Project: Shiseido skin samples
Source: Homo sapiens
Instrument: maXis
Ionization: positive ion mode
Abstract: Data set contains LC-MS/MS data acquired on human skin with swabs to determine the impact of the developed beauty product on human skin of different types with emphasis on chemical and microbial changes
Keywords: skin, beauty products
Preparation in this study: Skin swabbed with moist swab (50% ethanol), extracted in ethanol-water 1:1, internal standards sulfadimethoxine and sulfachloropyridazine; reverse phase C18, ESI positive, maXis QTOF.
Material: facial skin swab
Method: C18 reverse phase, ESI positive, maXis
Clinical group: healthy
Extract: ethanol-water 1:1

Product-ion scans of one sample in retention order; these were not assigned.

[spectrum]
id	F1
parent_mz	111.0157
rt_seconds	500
88.0035=40;
99.5152=100;
108.5237=48;
109.0191=44

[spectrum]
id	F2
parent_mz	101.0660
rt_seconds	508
100.1132=20;
101.0436=15;
101.0702=100

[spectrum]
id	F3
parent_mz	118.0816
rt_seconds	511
118.0891=100;
118.1217=22

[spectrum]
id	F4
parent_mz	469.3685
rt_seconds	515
187.0809=95;
270.2479=31;
270.2749=84;
271.2462=94;
274.1036=34;
284.8082=20;
288.8161=64;
301.8697=48;
302.8168=100;
315.1825=48;
369.2594=49;
416.2590=21;
418.8265=61;
439.3350=73;
440.7930=34;
451.3443=38;
452.4053=59;
466.3815=75;
467.1898=69;
467.3748=66

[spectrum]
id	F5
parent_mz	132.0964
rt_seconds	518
86.0966=100;
86.1231=19;
100.0098=28;
115.9607=20;
117.9604=14

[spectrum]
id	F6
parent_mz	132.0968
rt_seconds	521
86.0946=49;
96.6008=5;
100.5065=22;
102.7913=5;
132.0997=100

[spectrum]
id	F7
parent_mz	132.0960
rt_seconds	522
86.0946=78;
86.8377=12;
87.2243=14;
91.5055=39;
99.5114=100;
108.5149=79;
109.5158=25;
116.9692=45

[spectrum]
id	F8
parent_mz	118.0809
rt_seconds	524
118.0855=100

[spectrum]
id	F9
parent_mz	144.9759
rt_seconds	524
103.9533=27;
121.9646=100;
131.9594=15;
133.9586=6

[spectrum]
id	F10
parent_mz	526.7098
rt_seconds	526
117.0874=80;
117.1113=13;
177.1253=82;
184.9061=30;
190.9017=85;
208.9116=100;
239.1637=15;
255.2310=41;
267.9901=46;
341.9384=51;
508.2250=97

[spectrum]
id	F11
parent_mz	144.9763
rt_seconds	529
121.9645=100

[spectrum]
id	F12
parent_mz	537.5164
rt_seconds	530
99.0441=4;
159.1166=5;
233.1723=9;
239.0887=3;
242.0620=5;
248.9879=4;
281.2945=20;
282.2788=100;
282.9378=2;
283.2832=28;
284.2909=3;
292.2216=5;
299.2599=4;
299.3083=12;
300.2989=6;
301.0610=4;
309.0932=4;
312.2550=3;
319.2151=5;
321.2278=3;
365.1863=4;
366.1640=4;
369.1508=5;
375.3782=3;
415.2857=4;
424.2493=2;
439.2476=5;
490.7569=3;
493.7376=5;
499.2713=10;
510.7392=3;
519.5284=3;
535.4642=3

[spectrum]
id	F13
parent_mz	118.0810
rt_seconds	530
76.0004=20;
114.9554=100

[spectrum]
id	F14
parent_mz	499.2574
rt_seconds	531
118.9735=34;
162.8995=84;
164.0823=59;
221.0232=93;
228.2291=46;
266.2099=51;
274.0686=50;
284.8112=63;
331.2537=85;
336.9372=54;
340.3381=16;
368.1814=59;
433.1855=65;
436.8654=50;
437.3446=65;
452.7411=100;
455.7533=49;
459.7375=51;
497.3062=66;
497.3798=38;
497.4588=29

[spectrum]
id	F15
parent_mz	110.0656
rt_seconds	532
108.5155=38;
110.0677=100

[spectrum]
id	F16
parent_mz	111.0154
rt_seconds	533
85.0369=100;
91.0156=19

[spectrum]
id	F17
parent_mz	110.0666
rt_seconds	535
109.0737=8;
110.0701=100

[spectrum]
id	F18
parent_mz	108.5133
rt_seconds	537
100.5105=100

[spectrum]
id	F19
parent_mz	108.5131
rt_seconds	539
95.5107=100

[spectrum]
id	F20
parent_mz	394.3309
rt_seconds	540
236.1391=23;
251.1659=46;
252.1730=17;
320.2856=21;
322.2559=99;
323.2544=100;
324.1154=37;
377.3226=17;
378.3153=30;
391.1433=10

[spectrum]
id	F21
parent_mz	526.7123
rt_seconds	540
113.1334=20;
190.0956=17;
190.9005=100;
191.9031=14;
205.1481=18;
208.9126=57;
209.9965=26;
216.0951=5;
224.2319=14;
236.2448=28;
239.0862=20;
309.2422=14;
316.2469=18;
358.9315=13;
382.8397=15;
388.0786=10;
422.7096=21;
439.0341=11;
490.4583=15;
507.4274=21;
508.4851=18;
509.4797=17;
524.3690=8;
524.9763=13

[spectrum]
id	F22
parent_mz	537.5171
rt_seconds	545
135.0997=5;
173.1075=2;
199.0759=5;
206.8768=6;
226.0540=9;
281.2945=41;
282.2783=100;
283.2829=19;
284.2802=8;
299.3054=15;
300.3158=6;
320.1399=6;
481.2010=6;
494.2177=5;
516.9814=6;
528.0115=2;
535.3633=7;
535.4913=7

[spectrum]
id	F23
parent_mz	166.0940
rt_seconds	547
107.0616=67;
124.0838=98;
124.1207=28;
125.0784=100;
125.1173=98

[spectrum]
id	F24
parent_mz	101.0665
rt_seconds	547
100.0752=15;
101.0689=100

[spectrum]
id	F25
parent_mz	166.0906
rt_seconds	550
123.0875=29;
124.0851=100;
149.0683=23;
149.0881=22

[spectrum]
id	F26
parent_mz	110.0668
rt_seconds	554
84.0404=81;
99.5088=100

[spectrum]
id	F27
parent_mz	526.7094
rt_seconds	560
132.9870=21;
190.8977=100;
191.7961=6;
192.9040=65;
192.9441=19;
195.2281=7;
208.9076=28;
226.9584=22;
235.9802=7;
249.0119=26;
358.8145=15;
390.4818=7;
431.3717=28;
503.0097=25;
503.0630=5

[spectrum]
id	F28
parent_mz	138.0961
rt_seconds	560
80.9856=37;
95.0863=61;
110.0720=51;
138.0984=100

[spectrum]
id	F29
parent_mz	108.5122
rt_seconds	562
89.9403=100;
92.4130=13;
103.5225=13

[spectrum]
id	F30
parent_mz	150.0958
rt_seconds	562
80.9466=10;
82.9436=29;
130.0779=6;
131.0173=29;
139.8638=6;
150.0988=100
